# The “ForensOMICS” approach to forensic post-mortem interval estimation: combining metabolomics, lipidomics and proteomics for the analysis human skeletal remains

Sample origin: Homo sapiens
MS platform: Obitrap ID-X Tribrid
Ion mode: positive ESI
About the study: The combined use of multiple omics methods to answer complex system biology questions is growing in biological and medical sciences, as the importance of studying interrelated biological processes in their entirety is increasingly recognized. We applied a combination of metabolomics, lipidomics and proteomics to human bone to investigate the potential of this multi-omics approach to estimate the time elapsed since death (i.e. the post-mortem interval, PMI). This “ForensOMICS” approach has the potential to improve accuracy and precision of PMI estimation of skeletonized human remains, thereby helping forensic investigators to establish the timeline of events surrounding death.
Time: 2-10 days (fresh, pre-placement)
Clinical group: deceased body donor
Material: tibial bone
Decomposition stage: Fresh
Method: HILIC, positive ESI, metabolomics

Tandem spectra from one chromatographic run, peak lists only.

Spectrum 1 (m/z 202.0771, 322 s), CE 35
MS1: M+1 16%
Product m/z | abundance
---: | ---:
106.8894 | 28
120.9416 | 27
133.9910 | 30
165.9783 | 28
202.0771 | 999

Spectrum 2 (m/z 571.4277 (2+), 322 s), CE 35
Product m/z | abundance
---: | ---:
110.5288 | 93
112.0218 | 80
118.0053 | 78
120.8800 | 91
133.0853 | 693
134.0882 | 134
141.9790 | 90
165.4803 | 101
173.4397 | 117
173.4495 | 191
173.4599 | 999
173.4702 | 188
177.1114 | 502
211.2583 | 136
216.1564 | 111
221.1377 | 234
251.6636 | 131
381.1326 | 144
563.4168 | 158
563.9155 | 205
687.3636 | 156

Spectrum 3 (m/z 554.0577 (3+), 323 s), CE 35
Product m/z | abundance
---: | ---:
150.7114 | 141
166.3394 | 110
173.4560 | 999
173.4654 | 480
177.1112 | 283
178.6177 | 125
197.8466 | 167
223.0628 | 134
231.4724 | 142
242.2514 | 131
250.1172 | 125
261.8497 | 126
355.0692 | 240

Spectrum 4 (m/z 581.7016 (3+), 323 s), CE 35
Product m/z | abundance
---: | ---:
147.3355 | 417
147.3431 | 462
147.3525 | 864
147.3616 | 999
147.3702 | 349
147.3795 | 734
147.3868 | 394
148.1076 | 444
173.4562 | 668
173.4638 | 935
177.1120 | 969
177.8175 | 485
178.4975 | 427
182.9040 | 440
185.4171 | 418
185.7882 | 474
204.5320 | 448
227.4457 | 486
243.1511 | 684
245.1506 | 521
281.8212 | 542
347.3558 | 474
354.1902 | 486
464.1090 | 496
646.6973 | 610
670.2307 | 532

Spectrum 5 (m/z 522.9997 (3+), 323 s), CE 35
Product m/z | abundance
---: | ---:
132.9702 | 91
133.0853 | 367
173.4581 | 999
177.1113 | 189
185.7546 | 106
221.1375 | 162
247.3109 | 103
252.1020 | 111
265.1623 | 158
265.9499 | 113
284.2194 | 97
307.2099 | 98
308.5219 | 108
395.3749 | 126
397.2469 | 124
504.1880 | 114
527.8642 | 117
551.6071 | 99
656.8256 | 126
926.4031 | 143
976.7815 | 129
1011.6270 | 121
1110.0710 | 134
1274.9060 | 132

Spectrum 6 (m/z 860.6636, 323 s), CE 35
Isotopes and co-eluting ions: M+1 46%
Product m/z | abundance
---: | ---:
115.0219 | 382
117.0906 | 466
133.0852 | 999
134.0502 | 491
153.8086 | 553
177.1113 | 598
244.7798 | 743
252.0218 | 578
313.1056 | 804
365.8734 | 690
565.1114 | 739
650.6786 | 755
656.5685 | 736

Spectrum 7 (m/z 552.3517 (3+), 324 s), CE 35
Product m/z | abundance
---: | ---:
146.1601 | 78
148.8360 | 71
152.6977 | 67
158.4031 | 72
173.4528 | 153
173.4588 | 999
173.4668 | 188
177.1116 | 160
221.1383 | 82
279.1664 | 83
283.1747 | 95
309.1880 | 93
310.1446 | 84
404.0443 | 93
535.4563 | 453
624.3728 | 95
655.0128 | 109
660.9719 | 111
669.2745 | 90
971.5129 | 106
1346.9033 | 104
1637.6488 | 125

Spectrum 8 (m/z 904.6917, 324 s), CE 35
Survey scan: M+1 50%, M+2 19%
Product m/z | abundance
---: | ---:
97.9066 | 364
119.9223 | 580
120.9128 | 533
133.0854 | 623
135.9117 | 595
151.8357 | 519
218.9887 | 798
262.7272 | 718
283.0982 | 686
341.2544 | 719
385.1326 | 731
888.6599 | 999

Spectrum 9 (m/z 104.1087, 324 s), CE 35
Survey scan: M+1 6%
Product m/z | abundance
---: | ---:
58.0648 | 172
59.0727 | 37
60.0805 | 491
104.1066 | 999

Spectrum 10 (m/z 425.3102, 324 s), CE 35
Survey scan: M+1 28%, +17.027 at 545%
Product m/z | abundance
---: | ---:
76.9204 | 949
78.9735 | 999
83.9874 | 903
335.3423 | 819
336.2026 | 925

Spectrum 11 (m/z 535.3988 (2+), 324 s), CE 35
Product m/z | abundance
---: | ---:
102.8200 | 64
104.0629 | 68
104.4504 | 65
105.2422 | 62
108.4471 | 70
114.1960 | 72
114.4169 | 78
116.1932 | 63
133.0854 | 301
135.6510 | 81
140.6864 | 83
145.6715 | 93
151.3367 | 87
170.5333 | 111
173.4608 | 999
177.1122 | 259
208.7819 | 117
309.1920 | 112
408.6564 | 110
471.7953 | 185
558.6724 | 135
588.3654 | 123
622.7358 | 120
679.9062 | 132
718.9725 | 116

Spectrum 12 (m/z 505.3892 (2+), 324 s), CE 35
Product m/z | abundance
---: | ---:
99.7788 | 247
101.6618 | 278
102.1516 | 264
102.9369 | 253
103.4575 | 240
107.3536 | 285
111.6625 | 302
119.1943 | 303
119.4246 | 329
133.0853 | 982
146.4703 | 387
147.3254 | 534
147.3342 | 352
147.3442 | 519
147.3533 | 950
147.3623 | 811
147.3717 | 681
147.3808 | 560
159.3294 | 414
173.4616 | 999
175.3598 | 484
194.3864 | 519
212.5783 | 509
333.2229 | 513
336.2804 | 510
370.9539 | 504
395.7710 | 516

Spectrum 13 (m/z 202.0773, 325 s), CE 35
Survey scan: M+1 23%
Product m/z | abundance
---: | ---:
54.9875 | 30
60.0830 | 31
102.0910 | 33
202.0771 | 999

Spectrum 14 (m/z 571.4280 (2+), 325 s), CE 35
Product m/z | abundance
---: | ---:
109.0811 | 76
110.2762 | 70
117.9212 | 82
118.8856 | 74
131.7516 | 88
133.0853 | 713
145.8339 | 88
151.9515 | 90
157.9120 | 113
160.1457 | 84
170.2151 | 119
172.4925 | 103
173.4572 | 999
177.1114 | 178
177.5763 | 88
179.3376 | 98
184.5839 | 110
199.1247 | 132
218.8809 | 122
221.1380 | 274
516.2511 | 123
531.4705 | 125
620.4539 | 127

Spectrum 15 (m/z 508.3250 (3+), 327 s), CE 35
Product m/z | abundance
---: | ---:
133.0856 | 393
134.4167 | 147
135.6746 | 143
140.1246 | 170
141.9261 | 160
150.3315 | 149
173.4556 | 230
173.4625 | 266
177.1111 | 169
183.3773 | 212
183.9332 | 194
192.4412 | 211
192.8008 | 191
193.0564 | 176
194.5180 | 187
197.6451 | 165
198.9085 | 178
239.1488 | 247
276.0153 | 193
285.0535 | 212
347.3411 | 202
455.9313 | 227
465.1788 | 241
491.4294 | 999
1099.9640 | 231

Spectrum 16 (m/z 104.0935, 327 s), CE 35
Product m/z | abundance
---: | ---:
58.0649 | 365
59.0727 | 72
60.0805 | 999

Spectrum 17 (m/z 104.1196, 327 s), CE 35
Product m/z | abundance
---: | ---:
58.0649 | 359
59.0727 | 72
60.0805 | 999

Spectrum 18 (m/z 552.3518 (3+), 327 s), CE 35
Product m/z | abundance
---: | ---:
138.2092 | 92
142.9169 | 81
146.7134 | 81
149.0650 | 74
151.8165 | 80
163.4885 | 89
173.4536 | 268
173.4628 | 999
174.0375 | 96
177.1116 | 165
213.3043 | 91
226.3590 | 122
226.7828 | 104
237.0649 | 105
322.2099 | 94
323.5382 | 108
347.2271 | 99
535.4564 | 312
885.1824 | 115
974.0013 | 123
1365.9902 | 131
1547.3195 | 131

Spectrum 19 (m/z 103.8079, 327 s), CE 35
Product m/z | abundance
---: | ---:
58.0648 | 298
59.0726 | 68
60.0805 | 999

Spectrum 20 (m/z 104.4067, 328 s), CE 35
Product m/z | abundance
---: | ---:
58.0649 | 376
59.0727 | 63
60.0805 | 999

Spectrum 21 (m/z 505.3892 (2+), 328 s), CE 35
Product m/z | abundance
---: | ---:
109.9187 | 56
112.1241 | 64
127.8522 | 62
133.0853 | 354
133.1260 | 58
135.5975 | 60
147.4288 | 74
159.3328 | 63
161.4689 | 68
173.4594 | 999
175.4437 | 87
177.1112 | 177
199.1247 | 92
221.1370 | 146
240.9048 | 92
252.4572 | 75
288.0384 | 75
294.7925 | 80
299.3577 | 80
301.1618 | 83
362.2220 | 195
420.6116 | 95
524.1671 | 92
703.0318 | 98
884.9856 | 90
921.9932 | 85

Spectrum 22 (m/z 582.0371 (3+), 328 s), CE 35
Product m/z | abundance
---: | ---:
151.8044 | 79
152.6389 | 88
173.4543 | 612
173.4638 | 999
176.0476 | 92
177.1113 | 121
178.8276 | 88
192.6007 | 86
195.8627 | 83
200.4443 | 92
209.3606 | 110
215.4772 | 85
227.7724 | 93
228.4842 | 87
242.7563 | 85
245.1407 | 79
249.3271 | 99
255.6120 | 91
265.5573 | 103
317.3642 | 89
319.6862 | 105
355.1441 | 98
391.5587 | 106
401.3599 | 98
409.3729 | 105
454.1497 | 110
624.4879 | 125
640.8698 | 111

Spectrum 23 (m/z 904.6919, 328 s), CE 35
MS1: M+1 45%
Product m/z | abundance
---: | ---:
102.9811 | 394
109.9854 | 342
112.1072 | 420
133.0854 | 815
310.8766 | 688
416.9262 | 610
476.2347 | 623
600.8267 | 679
623.3248 | 793
768.3583 | 613
868.9794 | 667
888.6689 | 999

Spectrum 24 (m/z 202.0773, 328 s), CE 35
Product m/z | abundance
---: | ---:
57.9685 | 29
98.1324 | 32
152.0924 | 33
202.0770 | 999

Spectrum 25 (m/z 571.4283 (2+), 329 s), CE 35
Product m/z | abundance
---: | ---:
108.2054 | 66
108.7163 | 77
115.6316 | 72
119.6566 | 80
124.7587 | 91
127.6586 | 71
130.6858 | 93
133.0853 | 552
134.0553 | 81
147.2540 | 92
154.1130 | 102
167.2008 | 87
173.4525 | 217
173.4620 | 999
176.6604 | 106
177.1115 | 426
181.7792 | 93
190.2564 | 101
196.2762 | 119
196.5524 | 114
215.6999 | 100
221.1372 | 245
221.6918 | 99
383.9267 | 116
543.0293 | 113
563.4187 | 201

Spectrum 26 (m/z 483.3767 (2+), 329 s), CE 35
Product m/z | abundance
---: | ---:
113.7513 | 64
118.8356 | 88
121.6367 | 68
129.7516 | 72
133.0855 | 228
151.2695 | 79
151.6583 | 86
162.8617 | 81
173.4608 | 999
180.5217 | 107
182.3543 | 106
204.0046 | 87
208.8715 | 85
220.0569 | 90
266.8091 | 117
563.2139 | 120
761.3683 | 145

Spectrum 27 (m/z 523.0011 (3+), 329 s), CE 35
Product m/z | abundance
---: | ---:
132.3773 | 111
133.0854 | 361
140.1451 | 130
147.3469 | 129
173.4547 | 965
173.4643 | 999
177.1117 | 331
206.2055 | 146
251.2267 | 162
305.8854 | 170
386.2712 | 162
562.1359 | 205
677.9573 | 179
725.5439 | 149
950.6437 | 171

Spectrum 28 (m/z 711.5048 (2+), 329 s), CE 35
Product m/z | abundance
---: | ---:
128.6352 | 368
131.0252 | 384
133.0853 | 999
139.4584 | 415
147.3325 | 505
147.3419 | 567
147.3512 | 939
147.3615 | 961
147.3707 | 814
157.7789 | 438
166.9169 | 421
173.4582 | 885
188.2698 | 547
189.4306 | 470
198.4922 | 452
200.4467 | 564
221.6404 | 478
228.6535 | 575
228.9482 | 518
250.7383 | 592
294.2107 | 542
764.4166 | 595
766.1823 | 638
865.3781 | 549
1060.1874 | 596

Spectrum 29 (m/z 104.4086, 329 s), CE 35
Product m/z | abundance
---: | ---:
58.0649 | 300
59.0727 | 64
60.0805 | 999

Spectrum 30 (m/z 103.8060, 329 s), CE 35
Product m/z | abundance
---: | ---:
58.0648 | 309
59.0727 | 61
60.0805 | 999

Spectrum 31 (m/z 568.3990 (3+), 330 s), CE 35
Product m/z | abundance
---: | ---:
152.7177 | 149
165.3273 | 141
173.4562 | 999
173.4655 | 423
177.1116 | 235
182.3462 | 169
221.3616 | 147
223.0946 | 151
224.9016 | 168
262.9287 | 145
263.5641 | 133
301.0513 | 182
352.9864 | 181
358.0134 | 152
412.9334 | 159
464.1946 | 155
551.4496 | 306
602.0295 | 194
833.3873 | 191
1202.5358 | 190
1266.7108 | 184

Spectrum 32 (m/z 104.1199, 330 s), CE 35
Product m/z | abundance
---: | ---:
58.0648 | 243
59.0727 | 52
60.0805 | 999

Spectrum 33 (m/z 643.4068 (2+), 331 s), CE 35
Product m/z | abundance
---: | ---:
124.0803 | 60
128.2428 | 65
130.8450 | 64
131.6178 | 59
133.0853 | 269
134.5531 | 55
137.3675 | 61
157.6317 | 67
173.4577 | 999
173.7607 | 66
178.8483 | 63
222.3489 | 69
232.6164 | 75
277.1869 | 75
279.3687 | 77
314.7309 | 76
357.9002 | 81
411.4290 | 84
429.4619 | 96
454.0954 | 107
463.5126 | 77
725.6779 | 85
875.7556 | 97
990.9013 | 88
1109.6266 | 95

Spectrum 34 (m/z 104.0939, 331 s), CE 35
Product m/z | abundance
---: | ---:
58.0648 | 234
59.0726 | 64
60.0804 | 999

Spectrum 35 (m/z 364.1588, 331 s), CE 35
Product m/z | abundance
---: | ---:
69.9106 | 84
82.9963 | 90
151.0963 | 105
249.1419 | 104
364.1590 | 999

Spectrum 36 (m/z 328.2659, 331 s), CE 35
Product m/z | abundance
---: | ---:
67.0677 | 321
73.9933 | 291
75.0257 | 510
89.0594 | 402
93.0361 | 999
98.9838 | 866
203.8730 | 289
241.0580 | 342
295.8896 | 292
304.2292 | 306

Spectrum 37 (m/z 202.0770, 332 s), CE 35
Product m/z | abundance
---: | ---:
115.9590 | 32
181.2032 | 36
202.0771 | 999

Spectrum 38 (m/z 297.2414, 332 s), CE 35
Product m/z | abundance
---: | ---:
70.0648 | 999
77.9664 | 629
81.0695 | 807
155.8729 | 648
157.8595 | 620
180.0703 | 609

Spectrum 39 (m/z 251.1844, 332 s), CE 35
Product m/z | abundance
---: | ---:
54.0830 | 250
59.0488 | 792
98.9837 | 999
148.9663 | 266
191.1371 | 254
207.2554 | 221

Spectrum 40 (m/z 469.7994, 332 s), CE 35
Product m/z | abundance
---: | ---:
71.8968 | 314
89.0593 | 999
133.0854 | 474
332.0264 | 335
